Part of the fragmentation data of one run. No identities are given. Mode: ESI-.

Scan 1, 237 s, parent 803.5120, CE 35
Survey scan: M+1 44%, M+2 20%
112.985 Th / 100; 152.102 Th / 14; 242.277 Th / 17; 243.734 Th / 19; 287.191 Th / 18; 332.711 Th / 17; 369.767 Th / 15; 491.059 Th / 17; 648.077 Th / 21; 689.523 Th / 28

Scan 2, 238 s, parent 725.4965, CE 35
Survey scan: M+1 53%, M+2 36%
116.072 Th / 8; 168.114 Th / 6; 186.125 Th / 5; 308.297 Th / 5; 397.247 Th / 6; 460.393 Th / 28; 478.403 Th / 33; 508.414 Th / 10; 689.525 Th / 100; 725.503 Th / 62

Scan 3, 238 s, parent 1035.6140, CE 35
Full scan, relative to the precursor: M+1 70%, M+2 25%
365.160 Th / 4; 528.379 Th / 3; 554.238 Th / 5; 657.436 Th / 6; 697.333 Th / 4; 822.515 Th / 5; 989.607 Th / 100

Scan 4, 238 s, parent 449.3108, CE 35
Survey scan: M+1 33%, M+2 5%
66.042 Th / 5; 179.887 Th / 6; 191.024 Th / 6; 196.110 Th / 5; 219.041 Th / 6; 262.131 Th / 5; 337.346 Th / 35; 383.352 Th / 100

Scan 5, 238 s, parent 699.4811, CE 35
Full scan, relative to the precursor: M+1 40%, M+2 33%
116.072 Th / 6; 147.973 Th / 6; 420.258 Th / 7; 427.484 Th / 6; 434.376 Th / 40; 452.314 Th / 7; 452.387 Th / 34; 484.425 Th / 6; 663.510 Th / 100; 699.486 Th / 68

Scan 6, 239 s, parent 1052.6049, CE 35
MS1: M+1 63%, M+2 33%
224.772 Th / 8; 248.263 Th / 9; 330.906 Th / 8; 625.525 Th / 9; 849.526 Th / 8; 897.779 Th / 8; 972.620 Th / 14; 989.605 Th / 27; 1016.631 Th / 100; 1052.601 Th / 17

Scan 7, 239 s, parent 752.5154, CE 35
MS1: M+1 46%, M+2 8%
103.990 Th / 20; 104.887 Th / 22; 123.877 Th / 23; 130.981 Th / 25; 133.937 Th / 24; 160.859 Th / 27; 326.839 Th / 35; 335.776 Th / 35; 413.410 Th / 39; 752.515 Th / 100

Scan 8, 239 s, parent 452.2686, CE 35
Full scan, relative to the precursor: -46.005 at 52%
98.985 Th / 24; 316.143 Th / 26; 333.677 Th / 29; 338.350 Th / 30; 384.355 Th / 100; 430.946 Th / 27

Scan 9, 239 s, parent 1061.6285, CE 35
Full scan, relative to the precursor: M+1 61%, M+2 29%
554.239 Th / 3; 554.395 Th / 3; 683.452 Th / 5; 848.529 Th / 6; 886.566 Th / 3; 1015.624 Th / 100

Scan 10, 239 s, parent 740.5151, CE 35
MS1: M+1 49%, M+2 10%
324.047 Th / 24; 335.374 Th / 28; 353.702 Th / 29; 396.160 Th / 24; 632.340 Th / 26; 643.285 Th / 26; 654.208 Th / 24; 694.494 Th / 29; 704.539 Th / 50; 740.517 Th / 100

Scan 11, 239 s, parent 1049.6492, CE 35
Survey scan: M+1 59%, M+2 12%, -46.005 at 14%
158.060 Th / 6; 179.233 Th / 6; 191.151 Th / 6; 256.892 Th / 6; 281.064 Th / 7; 648.308 Th / 7; 691.345 Th / 9; 959.617 Th / 31; 1003.643 Th / 100; 1047.570 Th / 9

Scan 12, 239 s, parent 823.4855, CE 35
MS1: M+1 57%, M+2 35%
100.933 Th / 42; 115.920 Th / 64; 158.975 Th / 100; 187.128 Th / 34; 264.166 Th / 43; 310.956 Th / 47; 338.381 Th / 42; 393.277 Th / 44; 709.425 Th / 47; 779.290 Th / 39

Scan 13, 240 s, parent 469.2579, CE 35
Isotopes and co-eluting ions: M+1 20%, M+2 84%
112.985 Th / 29; 120.941 Th / 24; 206.868 Th / 26; 333.071 Th / 100; 338.872 Th / 27; 423.121 Th / 53

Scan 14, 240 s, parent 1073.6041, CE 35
127.132 Th / 63; 164.197 Th / 63; 262.014 Th / 72; 400.811 Th / 65; 419.758 Th / 76; 486.234 Th / 71; 550.012 Th / 71; 619.288 Th / 92; 689.517 Th / 100; 1037.624 Th / 96

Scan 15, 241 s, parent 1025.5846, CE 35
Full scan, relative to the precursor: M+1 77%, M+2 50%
365.160 Th / 5; 554.239 Th / 3; 568.683 Th / 3; 657.437 Th / 6; 703.795 Th / 3; 781.018 Th / 4; 802.882 Th / 3; 822.513 Th / 8; 989.607 Th / 100; 1025.586 Th / 8

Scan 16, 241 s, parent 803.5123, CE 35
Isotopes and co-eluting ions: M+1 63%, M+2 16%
94.101 Th / 10; 112.985 Th / 100; 153.032 Th / 16; 254.014 Th / 24; 270.067 Th / 21

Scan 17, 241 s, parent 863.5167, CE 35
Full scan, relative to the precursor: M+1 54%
100.933 Th / 100; 126.045 Th / 40; 130.037 Th / 55; 134.856 Th / 43; 158.975 Th / 86; 160.073 Th / 42; 380.980 Th / 52; 507.422 Th / 67; 709.847 Th / 61; 793.763 Th / 61

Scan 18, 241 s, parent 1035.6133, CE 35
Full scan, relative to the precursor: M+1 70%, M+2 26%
130.061 Th / 3; 236.102 Th / 4; 365.160 Th / 5; 425.180 Th / 3; 528.378 Th / 4; 554.238 Th / 5; 657.435 Th / 8; 697.333 Th / 4; 822.515 Th / 3; 989.607 Th / 100

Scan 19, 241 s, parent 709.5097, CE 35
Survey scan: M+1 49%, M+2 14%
269.287 Th / 9; 284.113 Th / 9; 434.377 Th / 26; 439.847 Th / 10; 452.387 Th / 32; 458.163 Th / 10; 499.174 Th / 10; 662.072 Th / 11; 662.958 Th / 11; 663.509 Th / 100

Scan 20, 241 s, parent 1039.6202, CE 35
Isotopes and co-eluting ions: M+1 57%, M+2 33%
172.108 Th / 8; 257.944 Th / 8; 315.034 Th / 9; 553.129 Th / 9; 590.299 Th / 11; 644.311 Th / 10; 684.300 Th / 10; 959.616 Th / 36; 993.622 Th / 15; 1003.644 Th / 100

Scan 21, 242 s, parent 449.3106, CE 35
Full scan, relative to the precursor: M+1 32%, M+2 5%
98.028 Th / 10; 133.945 Th / 8; 135.041 Th / 9; 142.840 Th / 9; 160.168 Th / 8; 191.070 Th / 8; 313.381 Th / 11; 324.292 Th / 8; 337.346 Th / 46; 383.352 Th / 100

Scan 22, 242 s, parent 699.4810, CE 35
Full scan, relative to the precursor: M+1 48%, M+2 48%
154.122 Th / 23; 161.198 Th / 28; 200.802 Th / 25; 335.143 Th / 28; 528.477 Th / 26; 595.827 Th / 29; 663.511 Th / 100; 699.485 Th / 40

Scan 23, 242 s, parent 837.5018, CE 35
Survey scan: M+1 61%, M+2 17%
99.925 Th / 4; 100.933 Th / 61; 115.920 Th / 46; 158.975 Th / 100

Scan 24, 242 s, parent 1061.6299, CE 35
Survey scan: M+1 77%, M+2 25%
365.160 Th / 6; 383.350 Th / 4; 452.383 Th / 10; 554.238 Th / 4; 677.519 Th / 21; 683.452 Th / 7; 697.333 Th / 5; 848.530 Th / 12; 886.568 Th / 4; 1015.623 Th / 100

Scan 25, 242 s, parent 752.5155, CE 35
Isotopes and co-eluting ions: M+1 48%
94.894 Th / 19; 99.064 Th / 19; 107.007 Th / 18; 121.103 Th / 21; 306.232 Th / 32; 558.058 Th / 33; 594.515 Th / 39; 706.544 Th / 100; 729.390 Th / 37

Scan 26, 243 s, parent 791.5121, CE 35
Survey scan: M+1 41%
112.985 Th / 100; 220.159 Th / 3; 399.741 Th / 3; 434.371 Th / 6; 452.382 Th / 4; 490.478 Th / 4; 557.053 Th / 3; 599.013 Th / 4; 677.519 Th / 16; 696.126 Th / 3

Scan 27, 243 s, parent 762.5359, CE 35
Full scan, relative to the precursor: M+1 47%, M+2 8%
116.071 Th / 5; 168.113 Th / 6; 186.124 Th / 4; 282.278 Th / 5; 351.300 Th / 5; 411.259 Th / 7; 434.373 Th / 29; 452.383 Th / 33; 482.394 Th / 14; 677.519 Th / 100

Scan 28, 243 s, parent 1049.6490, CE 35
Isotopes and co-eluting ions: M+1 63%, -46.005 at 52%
150.153 Th / 13; 201.825 Th / 15; 235.749 Th / 18; 587.781 Th / 19; 638.062 Th / 19; 731.255 Th / 18; 772.126 Th / 19; 798.430 Th / 19; 959.621 Th / 27; 1003.641 Th / 100

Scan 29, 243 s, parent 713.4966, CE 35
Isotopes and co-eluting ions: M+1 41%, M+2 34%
116.072 Th / 5; 168.115 Th / 7; 186.125 Th / 6; 282.281 Th / 4; 411.263 Th / 8; 434.376 Th / 37; 452.387 Th / 42; 482.398 Th / 13; 677.525 Th / 100; 713.502 Th / 67

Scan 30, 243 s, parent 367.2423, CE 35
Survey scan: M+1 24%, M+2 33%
101.920 Th / 19; 116.050 Th / 46; 134.070 Th / 16; 181.034 Th / 22; 199.044 Th / 17; 224.076 Th / 36; 296.096 Th / 44; 324.092 Th / 100

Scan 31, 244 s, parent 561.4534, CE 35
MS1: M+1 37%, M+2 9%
96.959 Th / 6; 112.985 Th / 1; 147.032 Th / 1; 148.039 Th / 2; 299.703 Th / 1; 315.874 Th / 1; 455.898 Th / 1; 490.819 Th / 1; 515.362 Th / 2; 561.453 Th / 100

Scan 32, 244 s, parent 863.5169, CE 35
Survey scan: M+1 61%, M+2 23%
99.925 Th / 3; 100.933 Th / 86; 115.920 Th / 46; 158.975 Th / 100; 477.293 Th / 3; 516.650 Th / 3; 524.403 Th / 3; 603.489 Th / 4

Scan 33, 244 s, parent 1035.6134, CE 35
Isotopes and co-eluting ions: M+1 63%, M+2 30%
243.064 Th / 4; 385.374 Th / 4; 528.374 Th / 7; 546.389 Th / 4; 554.239 Th / 7; 592.708 Th / 5; 657.435 Th / 7; 822.514 Th / 5; 825.747 Th / 4; 989.607 Th / 100

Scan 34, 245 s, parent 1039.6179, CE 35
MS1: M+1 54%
148.900 Th / 30; 158.045 Th / 31; 164.925 Th / 28; 207.176 Th / 34; 294.947 Th / 37; 405.864 Th / 37; 429.196 Th / 41; 536.251 Th / 39; 1003.644 Th / 100

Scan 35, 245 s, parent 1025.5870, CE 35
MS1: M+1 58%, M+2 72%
164.028 Th / 23; 167.100 Th / 27; 256.993 Th / 23; 271.198 Th / 24; 323.660 Th / 31; 350.252 Th / 32; 368.925 Th / 24; 369.820 Th / 25; 433.812 Th / 29; 989.611 Th / 100

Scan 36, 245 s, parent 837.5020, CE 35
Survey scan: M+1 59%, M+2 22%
99.925 Th / 4; 100.933 Th / 76; 115.920 Th / 58; 158.975 Th / 100

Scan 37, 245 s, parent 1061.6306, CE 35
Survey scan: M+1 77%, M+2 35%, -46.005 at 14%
208.916 Th / 6; 383.350 Th / 9; 437.655 Th / 6; 452.384 Th / 6; 565.426 Th / 6; 652.315 Th / 6; 677.519 Th / 17; 683.449 Th / 8; 709.073 Th / 7; 1015.625 Th / 100

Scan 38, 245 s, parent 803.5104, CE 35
117.981 Th / 54; 124.001 Th / 65; 147.150 Th / 80; 172.979 Th / 76; 198.969 Th / 76; 358.389 Th / 77; 535.188 Th / 83; 616.720 Th / 91; 796.993 Th / 100

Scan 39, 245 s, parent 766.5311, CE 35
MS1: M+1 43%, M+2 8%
393.205 Th / 16; 442.210 Th / 16; 460.390 Th / 15; 478.402 Th / 19; 500.898 Th / 15; 641.480 Th / 16; 676.154 Th / 15; 703.535 Th / 85; 748.077 Th / 17; 766.530 Th / 100

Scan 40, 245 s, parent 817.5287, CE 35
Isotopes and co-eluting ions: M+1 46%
112.985 Th / 100; 139.006 Th / 17; 161.949 Th / 4; 433.853 Th / 4; 525.138 Th / 4; 539.646 Th / 4; 587.302 Th / 4; 598.892 Th / 4; 703.535 Th / 16; 817.530 Th / 6

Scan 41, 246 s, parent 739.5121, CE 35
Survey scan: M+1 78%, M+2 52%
168.113 Th / 5; 186.124 Th / 4; 412.263 Th / 4; 460.389 Th / 10; 461.392 Th / 23; 478.399 Th / 11; 479.403 Th / 24; 509.413 Th / 8; 677.518 Th / 5; 704.538 Th / 100

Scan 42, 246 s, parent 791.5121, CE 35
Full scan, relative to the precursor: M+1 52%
112.985 Th / 100; 146.931 Th / 4; 222.063 Th / 4; 512.809 Th / 5; 556.201 Th / 5; 677.520 Th / 16; 703.534 Th / 7

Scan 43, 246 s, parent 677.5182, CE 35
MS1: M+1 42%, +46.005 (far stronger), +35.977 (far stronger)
130.088 Th / 21; 154.035 Th / 18; 186.124 Th / 19; 256.852 Th / 19; 324.904 Th / 18; 393.722 Th / 19; 406.990 Th / 19; 434.374 Th / 54; 452.385 Th / 28; 677.520 Th / 100

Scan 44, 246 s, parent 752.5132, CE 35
176.034 Th / 7; 218.247 Th / 8; 346.730 Th / 9; 413.268 Th / 9; 461.393 Th / 9; 462.391 Th / 11; 480.408 Th / 15; 481.407 Th / 9; 510.418 Th / 10; 706.545 Th / 100

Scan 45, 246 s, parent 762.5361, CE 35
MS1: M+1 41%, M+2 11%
168.113 Th / 4; 186.124 Th / 5; 282.278 Th / 3; 351.300 Th / 5; 411.259 Th / 7; 434.372 Th / 29; 452.384 Th / 30; 482.394 Th / 12; 677.519 Th / 100; 716.541 Th / 5

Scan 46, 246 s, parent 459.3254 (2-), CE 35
173.401 Th / 14; 173.410 Th / 27; 186.928 Th / 16; 254.915 Th / 33; 322.841 Th / 10; 322.903 Th / 15; 363.476 Th / 6; 459.324 Th / 100; 492.129 Th / 7; 767.413 Th / 6

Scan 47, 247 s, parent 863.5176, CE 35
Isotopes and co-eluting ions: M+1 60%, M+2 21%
99.925 Th / 3; 100.933 Th / 69; 115.920 Th / 57; 158.975 Th / 100

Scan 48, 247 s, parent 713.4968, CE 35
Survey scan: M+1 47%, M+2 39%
130.088 Th / 6; 168.114 Th / 7; 186.125 Th / 5; 351.303 Th / 4; 411.262 Th / 8; 434.376 Th / 36; 452.387 Th / 39; 482.398 Th / 11; 677.525 Th / 100; 713.502 Th / 63

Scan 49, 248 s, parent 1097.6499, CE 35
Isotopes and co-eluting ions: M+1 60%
108.142 Th / 9; 118.037 Th / 11; 127.851 Th / 10; 165.105 Th / 12; 175.118 Th / 13; 235.130 Th / 13; 649.099 Th / 15; 974.057 Th / 17; 1051.646 Th / 100

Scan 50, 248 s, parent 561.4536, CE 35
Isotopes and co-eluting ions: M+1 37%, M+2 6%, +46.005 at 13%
96.959 Th / 5; 109.843 Th / 1; 113.099 Th / 1; 153.089 Th / 1; 561.453 Th / 100

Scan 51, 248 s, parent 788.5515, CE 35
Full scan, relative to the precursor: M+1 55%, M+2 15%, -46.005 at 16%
130.086 Th / 4; 168.113 Th / 6; 186.124 Th / 5; 377.316 Th / 4; 411.259 Th / 6; 460.388 Th / 28; 478.399 Th / 35; 508.410 Th / 13; 703.464 Th / 4; 703.535 Th / 100

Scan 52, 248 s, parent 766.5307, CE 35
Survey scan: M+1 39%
223.091 Th / 8; 260.970 Th / 7; 303.732 Th / 9; 338.773 Th / 9; 362.859 Th / 8; 460.388 Th / 18; 533.231 Th / 10; 607.965 Th / 9; 703.535 Th / 62; 766.532 Th / 100

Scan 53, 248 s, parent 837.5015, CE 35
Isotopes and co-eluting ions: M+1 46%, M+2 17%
100.933 Th / 96; 115.920 Th / 45; 116.085 Th / 5; 158.975 Th / 100; 332.214 Th / 6; 334.939 Th / 7; 376.929 Th / 6; 400.710 Th / 7; 507.730 Th / 7; 554.128 Th / 7

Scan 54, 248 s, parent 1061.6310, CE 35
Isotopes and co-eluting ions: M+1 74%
138.825 Th / 6; 186.087 Th / 7; 413.013 Th / 9; 593.802 Th / 9; 738.431 Th / 9; 788.604 Th / 8; 1015.626 Th / 100

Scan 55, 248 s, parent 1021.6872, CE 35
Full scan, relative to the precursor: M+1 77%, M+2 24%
368.192 Th / 7; 451.229 Th / 16; 468.255 Th / 10; 495.243 Th / 54; 496.251 Th / 15; 662.523 Th / 8; 869.620 Th / 14; 887.630 Th / 65; 931.656 Th / 100; 975.681 Th / 38

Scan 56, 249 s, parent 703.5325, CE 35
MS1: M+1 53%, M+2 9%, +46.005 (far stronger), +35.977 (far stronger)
140.853 Th / 12; 168.115 Th / 18; 423.754 Th / 11; 460.392 Th / 31; 478.403 Th / 33; 508.412 Th / 19; 520.889 Th / 12; 543.504 Th / 12; 685.839 Th / 12; 703.540 Th / 100

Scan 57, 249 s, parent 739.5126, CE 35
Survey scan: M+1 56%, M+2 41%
130.087 Th / 4; 168.113 Th / 6; 186.124 Th / 6; 377.315 Th / 5; 411.259 Th / 8; 460.389 Th / 39; 478.399 Th / 37; 508.410 Th / 12; 703.535 Th / 100; 739.512 Th / 65

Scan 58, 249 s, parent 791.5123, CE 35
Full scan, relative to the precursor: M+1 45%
112.985 Th / 100; 120.077 Th / 7; 127.954 Th / 8; 147.921 Th / 8; 162.063 Th / 11; 221.766 Th / 11; 402.224 Th / 11; 677.519 Th / 14; 683.614 Th / 13; 698.031 Th / 14

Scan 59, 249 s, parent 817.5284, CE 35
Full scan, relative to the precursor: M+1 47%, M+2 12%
112.985 Th / 100; 139.007 Th / 3; 231.860 Th / 4; 294.893 Th / 3; 342.023 Th / 4; 356.802 Th / 3; 478.400 Th / 5; 703.536 Th / 17; 731.267 Th / 4; 817.533 Th / 5

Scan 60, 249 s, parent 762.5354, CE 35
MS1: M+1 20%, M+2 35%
156.814 Th / 8; 233.028 Th / 10; 257.277 Th / 8; 434.373 Th / 31; 452.384 Th / 32; 463.416 Th / 18; 482.395 Th / 13; 677.520 Th / 100; 716.536 Th / 25; 718.968 Th / 10

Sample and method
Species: Homo sapiens
MS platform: Obitrap ID-X Tribrid
Clinical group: deceased body donor
Decomposition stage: Skeletonised
Method: HILIC, negative ESI, metabolomics
Material: tibial bone
Time: 834 days post-mortem
Data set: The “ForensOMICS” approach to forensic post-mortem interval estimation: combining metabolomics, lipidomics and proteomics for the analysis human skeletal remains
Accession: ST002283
